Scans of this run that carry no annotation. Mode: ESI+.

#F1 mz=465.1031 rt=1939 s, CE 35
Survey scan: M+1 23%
303.0847 (100.0%)
304.2091 (6.2%)

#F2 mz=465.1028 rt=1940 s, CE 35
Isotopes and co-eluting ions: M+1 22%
303.0474 (100.0%)

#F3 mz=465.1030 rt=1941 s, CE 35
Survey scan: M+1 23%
303.0408 (100.0%)
304.1825 (4.1%)

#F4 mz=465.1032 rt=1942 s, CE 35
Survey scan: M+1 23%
303.0518 (100.0%)
304.1487 (5.3%)

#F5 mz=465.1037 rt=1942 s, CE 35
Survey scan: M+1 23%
303.0528 (100.0%)
304.1883 (4.9%)

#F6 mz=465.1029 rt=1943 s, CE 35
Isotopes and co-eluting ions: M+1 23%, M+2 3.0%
303.0148 (100.0%)
304.0460 (5.5%)

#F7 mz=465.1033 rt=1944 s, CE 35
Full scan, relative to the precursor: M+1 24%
303.0602 (100.0%)

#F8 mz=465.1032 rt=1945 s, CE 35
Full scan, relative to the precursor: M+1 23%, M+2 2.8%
303.1023 (100.0%)
304.1128 (4.2%)

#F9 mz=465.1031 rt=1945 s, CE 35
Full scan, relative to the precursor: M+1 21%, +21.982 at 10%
303.0735 (100.0%)

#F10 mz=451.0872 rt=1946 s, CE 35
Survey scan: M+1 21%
318.9917 (100.0%)

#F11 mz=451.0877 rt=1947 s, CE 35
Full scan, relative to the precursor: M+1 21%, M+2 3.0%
319.0389 (100.0%)

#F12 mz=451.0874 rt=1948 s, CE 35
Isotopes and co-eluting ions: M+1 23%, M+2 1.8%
319.0974 (100.0%)

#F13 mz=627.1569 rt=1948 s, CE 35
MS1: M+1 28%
303.0798 (100.0%)
465.0108 (17.7%)

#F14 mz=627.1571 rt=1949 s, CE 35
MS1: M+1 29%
303.0844 (100.0%)
465.0109 (16.6%)

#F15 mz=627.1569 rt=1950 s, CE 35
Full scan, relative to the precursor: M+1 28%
303.0994 (100.0%)
464.9745 (17.9%)

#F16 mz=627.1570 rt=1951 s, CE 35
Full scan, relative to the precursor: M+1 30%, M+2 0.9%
303.0834 (100.0%)
464.9407 (17.7%)

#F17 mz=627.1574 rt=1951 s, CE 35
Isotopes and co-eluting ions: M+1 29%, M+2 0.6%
303.1121 (100.0%)
464.9843 (17.5%)

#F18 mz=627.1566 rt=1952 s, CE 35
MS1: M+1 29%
303.1049 (100.0%)
464.9768 (16.9%)

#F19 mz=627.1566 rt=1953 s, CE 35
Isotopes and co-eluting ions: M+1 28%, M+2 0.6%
303.0794 (100.0%)
465.0020 (16.7%)

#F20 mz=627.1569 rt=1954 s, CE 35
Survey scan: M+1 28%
303.0618 (100.0%)
464.9635 (16.6%)

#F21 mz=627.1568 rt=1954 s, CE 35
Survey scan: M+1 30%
303.0540 (100.0%)
464.9819 (16.3%)

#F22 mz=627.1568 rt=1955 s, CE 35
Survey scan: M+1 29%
303.1037 (100.0%)
464.9514 (16.3%)

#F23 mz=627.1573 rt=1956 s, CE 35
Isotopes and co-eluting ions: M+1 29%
303.1074 (100.0%)
464.9612 (14.4%)

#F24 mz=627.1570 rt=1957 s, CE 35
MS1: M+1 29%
303.0806 (100.0%)
464.9645 (15.2%)

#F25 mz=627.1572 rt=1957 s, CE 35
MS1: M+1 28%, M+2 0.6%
303.0533 (100.0%)
464.9409 (15.0%)

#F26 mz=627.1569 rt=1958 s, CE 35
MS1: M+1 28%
303.0735 (100.0%)
464.9383 (14.4%)

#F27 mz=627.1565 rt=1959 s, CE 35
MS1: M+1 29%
303.0688 (100.0%)
465.0098 (14.3%)

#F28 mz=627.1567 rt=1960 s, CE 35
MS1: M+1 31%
303.0811 (100.0%)
464.9229 (14.0%)

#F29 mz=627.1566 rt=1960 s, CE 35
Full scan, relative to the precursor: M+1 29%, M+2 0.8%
303.0246 (100.0%)
464.9312 (15.1%)

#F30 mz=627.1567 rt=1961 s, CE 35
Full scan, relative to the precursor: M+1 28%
303.0807 (100.0%)
464.9602 (14.7%)

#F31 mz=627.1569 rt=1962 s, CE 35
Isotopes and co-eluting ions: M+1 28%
303.1028 (100.0%)
464.9399 (13.8%)

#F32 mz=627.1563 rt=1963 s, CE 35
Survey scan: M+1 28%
303.1111 (100.0%)
464.9436 (13.6%)

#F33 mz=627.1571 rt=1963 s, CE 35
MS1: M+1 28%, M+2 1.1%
303.1816 (100.0%)
464.8553 (13.9%)

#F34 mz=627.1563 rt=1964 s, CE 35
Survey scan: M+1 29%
303.0365 (100.0%)
464.9446 (13.9%)

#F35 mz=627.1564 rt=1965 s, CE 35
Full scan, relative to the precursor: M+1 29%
303.1016 (100.0%)
464.9267 (13.8%)

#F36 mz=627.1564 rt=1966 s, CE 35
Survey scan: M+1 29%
303.0243 (100.0%)
464.9604 (14.8%)

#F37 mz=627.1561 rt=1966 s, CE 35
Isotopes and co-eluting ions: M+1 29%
303.0606 (100.0%)
464.9383 (15.1%)

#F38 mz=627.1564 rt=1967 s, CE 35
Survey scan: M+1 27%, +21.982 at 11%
303.0972 (100.0%)
464.8755 (13.6%)

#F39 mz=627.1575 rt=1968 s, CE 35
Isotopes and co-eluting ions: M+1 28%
303.0317 (100.0%)
464.9350 (15.2%)

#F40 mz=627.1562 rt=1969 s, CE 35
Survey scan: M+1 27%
303.0798 (100.0%)
464.9238 (13.8%)

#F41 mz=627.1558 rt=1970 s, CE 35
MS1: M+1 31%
303.0981 (100.0%)
464.9601 (15.9%)

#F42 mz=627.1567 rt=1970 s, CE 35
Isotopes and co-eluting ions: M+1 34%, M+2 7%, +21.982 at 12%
303.0345 (100.0%)
464.9653 (14.9%)

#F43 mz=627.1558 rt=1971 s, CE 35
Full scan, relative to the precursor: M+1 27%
303.0837 (100.0%)
464.9739 (13.4%)

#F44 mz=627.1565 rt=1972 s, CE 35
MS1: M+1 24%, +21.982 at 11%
303.0570 (100.0%)
464.9428 (15.0%)

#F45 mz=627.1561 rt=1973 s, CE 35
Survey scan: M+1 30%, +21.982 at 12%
303.1113 (100.0%)
464.9312 (16.5%)

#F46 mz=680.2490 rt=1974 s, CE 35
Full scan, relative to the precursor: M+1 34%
193.1198 (5.4%)
322.0975 (36.4%)
323.1910 (5.8%)
341.0934 (7.9%)
353.1255 (48.6%)
354.2254 (8.1%)
359.1962 (4.7%)
371.0818 (33.6%)
393.0576 (10.1%)
411.1224 (4.3%)
482.1068 (36.2%)
483.2649 (8.5%)
500.0868 (100.0%)
501.0860 (13.5%)
550.9304 (20.7%)
551.9899 (5.0%)
662.0176 (40.4%)
663.0583 (10.2%)

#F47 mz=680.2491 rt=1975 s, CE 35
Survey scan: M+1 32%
322.0985 (32.4%)
323.2198 (4.7%)
341.1088 (6.3%)
353.0837 (47.9%)
354.1570 (6.1%)
371.0621 (31.3%)
393.0484 (9.8%)
411.1880 (5.2%)
482.0987 (42.1%)
483.1759 (7.4%)
500.0749 (100.0%)
501.0844 (16.1%)
550.9335 (25.0%)
662.0074 (45.6%)
663.0536 (10.2%)

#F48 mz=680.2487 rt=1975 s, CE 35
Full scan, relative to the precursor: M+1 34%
322.0337 (32.9%)
341.2308 (9.1%)
353.0830 (39.7%)
354.1517 (7.2%)
371.0964 (30.7%)
393.1038 (8.0%)
411.1073 (4.3%)
470.1508 (5.4%)
482.0955 (45.8%)
483.1532 (8.2%)
500.0284 (100.0%)
501.0652 (18.9%)
550.9426 (24.5%)
661.9537 (42.8%)
663.0309 (11.3%)

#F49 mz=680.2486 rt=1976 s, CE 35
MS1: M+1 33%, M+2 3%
193.0989 (6.6%)
322.1151 (37.7%)
323.1356 (8.9%)
341.1734 (6.6%)
353.1479 (43.8%)
354.1945 (7.9%)
358.9308 (5.0%)
371.0520 (32.1%)
372.1930 (4.2%)
393.1817 (8.9%)
482.0645 (39.5%)
483.2017 (9.2%)
500.0413 (100.0%)
501.0400 (16.8%)
550.9430 (26.7%)
552.0583 (5.8%)
662.0736 (40.1%)
663.1671 (12.6%)

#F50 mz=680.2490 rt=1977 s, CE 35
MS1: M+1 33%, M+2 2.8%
322.1931 (35.9%)
323.2518 (5.8%)
341.1320 (7.6%)
353.1523 (51.7%)
354.1698 (6.4%)
359.0793 (5.2%)
371.0450 (29.9%)
372.1381 (4.7%)
393.0652 (8.9%)
411.1426 (4.8%)
470.1551 (5.0%)
482.0724 (42.3%)
483.0617 (8.1%)
500.0667 (100.0%)
501.0201 (13.4%)
550.9172 (24.8%)
661.9658 (45.6%)
663.0216 (12.7%)

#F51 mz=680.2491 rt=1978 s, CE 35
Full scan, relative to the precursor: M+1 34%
322.1011 (38.1%)
341.2030 (5.7%)
353.1238 (42.4%)
354.1902 (8.3%)
371.0455 (29.0%)
372.1379 (4.6%)
393.1452 (10.1%)
411.0809 (5.4%)
470.0448 (8.5%)
482.0625 (40.8%)
483.1492 (8.3%)
500.0409 (100.0%)
501.0628 (18.4%)
517.1891 (4.7%)
550.9923 (24.5%)
551.9472 (4.6%)
661.9692 (45.0%)
663.0851 (10.9%)

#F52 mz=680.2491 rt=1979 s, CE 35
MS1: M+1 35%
193.1178 (4.4%)
322.1015 (39.1%)
323.1069 (6.1%)
341.1467 (8.7%)
353.1313 (56.3%)
354.0508 (9.4%)
371.0652 (32.6%)
393.1221 (7.6%)
411.0757 (5.9%)
470.1774 (4.5%)
482.1235 (45.9%)
483.1150 (10.7%)
500.0160 (100.0%)
501.0417 (16.3%)
519.2183 (5.0%)
550.9498 (25.1%)
662.0284 (49.7%)
663.1453 (12.1%)

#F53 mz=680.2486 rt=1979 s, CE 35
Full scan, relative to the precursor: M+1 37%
322.1749 (37.5%)
323.2278 (5.4%)
341.1994 (6.0%)
353.1236 (45.0%)
354.0584 (7.9%)
371.0620 (31.2%)
372.1169 (4.5%)
393.1613 (9.1%)
411.0543 (4.3%)
470.0993 (5.1%)
482.0887 (41.6%)
483.1947 (9.1%)
500.0590 (100.0%)
501.1474 (13.3%)
519.2279 (4.9%)
550.9437 (25.9%)
662.1016 (40.0%)
663.2402 (9.4%)

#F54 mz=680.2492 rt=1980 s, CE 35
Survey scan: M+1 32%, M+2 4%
322.0958 (39.6%)
323.2317 (5.2%)
341.1190 (7.1%)
353.0472 (48.5%)
354.1343 (6.6%)
371.1120 (30.3%)
393.1604 (9.1%)
411.0950 (4.9%)
470.1115 (5.5%)
482.1262 (43.8%)
483.1329 (7.4%)
500.0286 (100.0%)
501.1622 (16.6%)
519.2052 (6.6%)
550.9227 (23.9%)
551.8912 (5.1%)
661.9933 (42.1%)
663.0873 (10.8%)

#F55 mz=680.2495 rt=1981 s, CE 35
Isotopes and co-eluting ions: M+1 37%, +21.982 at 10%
322.0973 (30.2%)
341.1325 (7.2%)
353.1152 (46.1%)
354.2035 (8.8%)
371.1166 (28.9%)
393.1371 (8.0%)
470.1787 (6.7%)
482.1539 (44.4%)
483.1356 (8.2%)
500.1057 (100.0%)
501.1282 (17.7%)
516.2059 (8.3%)
517.2630 (9.5%)
519.2609 (10.5%)
550.9511 (27.7%)
661.3782 (6.3%)
662.0365 (37.4%)
663.1597 (13.5%)

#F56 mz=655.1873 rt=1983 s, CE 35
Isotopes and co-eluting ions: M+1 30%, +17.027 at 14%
331.1207 (99.5%)
492.8904 (100.0%)

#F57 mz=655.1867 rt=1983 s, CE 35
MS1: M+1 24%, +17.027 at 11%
331.1302 (100.0%)
492.9655 (99.8%)

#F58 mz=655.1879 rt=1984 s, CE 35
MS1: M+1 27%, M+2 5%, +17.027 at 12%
331.1256 (100.0%)
492.9167 (98.2%)

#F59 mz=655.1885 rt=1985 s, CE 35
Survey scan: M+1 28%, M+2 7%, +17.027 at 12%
331.1353 (100.0%)
492.9333 (97.8%)

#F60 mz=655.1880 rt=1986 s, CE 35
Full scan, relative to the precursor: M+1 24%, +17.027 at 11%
331.1157 (100.0%)
492.9318 (97.4%)

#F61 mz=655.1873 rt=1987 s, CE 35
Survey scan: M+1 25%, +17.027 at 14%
331.2268 (96.8%)
492.9482 (100.0%)

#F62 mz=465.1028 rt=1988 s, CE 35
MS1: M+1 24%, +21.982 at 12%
303.1104 (100.0%)

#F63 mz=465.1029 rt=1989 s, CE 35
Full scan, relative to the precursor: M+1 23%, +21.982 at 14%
303.0812 (100.0%)

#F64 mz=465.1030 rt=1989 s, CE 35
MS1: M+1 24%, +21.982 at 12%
303.0741 (100.0%)

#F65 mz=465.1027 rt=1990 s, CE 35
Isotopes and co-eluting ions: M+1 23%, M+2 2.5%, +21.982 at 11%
303.0615 (100.0%)

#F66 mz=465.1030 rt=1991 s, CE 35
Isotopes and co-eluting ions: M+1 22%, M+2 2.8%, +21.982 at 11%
303.0568 (100.0%)

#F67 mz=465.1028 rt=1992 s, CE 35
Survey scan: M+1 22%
303.0892 (100.0%)
304.1842 (4.2%)

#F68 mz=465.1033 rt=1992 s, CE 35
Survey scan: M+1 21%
303.0854 (100.0%)
304.1833 (4.3%)

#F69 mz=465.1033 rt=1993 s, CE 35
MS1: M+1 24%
303.0316 (100.0%)

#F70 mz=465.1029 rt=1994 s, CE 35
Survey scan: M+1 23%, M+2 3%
303.0934 (100.0%)

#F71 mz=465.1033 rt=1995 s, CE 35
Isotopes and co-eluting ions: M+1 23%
303.0882 (100.0%)

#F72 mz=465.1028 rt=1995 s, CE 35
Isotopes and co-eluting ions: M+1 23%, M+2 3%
303.0666 (100.0%)

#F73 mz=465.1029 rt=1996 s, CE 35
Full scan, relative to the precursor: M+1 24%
303.0841 (100.0%)
304.0847 (4.5%)

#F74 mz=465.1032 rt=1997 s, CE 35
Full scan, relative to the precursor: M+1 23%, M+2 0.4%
303.0524 (100.0%)

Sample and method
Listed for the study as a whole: Lotus japonicus, blank sample
MS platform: LTQ-FT (Thermo Fisher Scientific)
This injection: tissue: flower; organism: Lotus japonicus; ecotype: MG-20
Project: Lotus japonicus flower metabolite analysis
Accession: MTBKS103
